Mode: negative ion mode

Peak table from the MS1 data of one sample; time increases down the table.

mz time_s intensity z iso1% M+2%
238.864 526 2.2e1 - - -
496.705 526 2.0e1 - - -
174.854 526 2.0e1 - - -
331.769 526 8.1e0 - - -
362.724 527 2.7e1 - - -
429.784 527 2.5e1 - - -
299.777 527 2.5e1 - - -
418.776 527 2.4e1 1 36 -
298.789 527 2.2e1 - - -
218.822 527 2.2e1 - - -
359.717 527 1.5e1 - - -
214.825 527 1.3e1 - - -
104.926 527 1.0e1 - - -
260.814 529 2.7e1 - - -
561.656 529 1.2e1 - - -
234.872 529 9.2e0 - - -
117.925 530 1.8e1 - - -
101.966 531 1.7e1 - - -
264.803 531 1.3e1 - - -
673.575 531 1.2e1 - - -
126.898 531 7.1e0 - - -
148.895 532 2.5e1 - - -
262.812 532 2.0e1 - - -
446.670 532 1.6e1 - - -
184.878 532 1.5e1 - - -
126.904 532 9.1e0 - - -
146.929 533 1.9e1 - - -
523.671 533 1.7e1 - - -
488.664 533 1.2e1 - - -
188.881 534 1.7e1 - - -
558.647 534 1.0e1 - - -
301.776 535 2.3e1 - - -
448.669 535 1.5e1 - - -
237.863 535 1.3e1 - - -
566.676 536 1.1e1 - - -
247.801 536 9.1e0 - - -
174.895 537 2.1e1 - - -
244.847 538 2.1e1 - - -
542.714 538 1.4e1 - - -
538.700 538 1.4e1 - - -
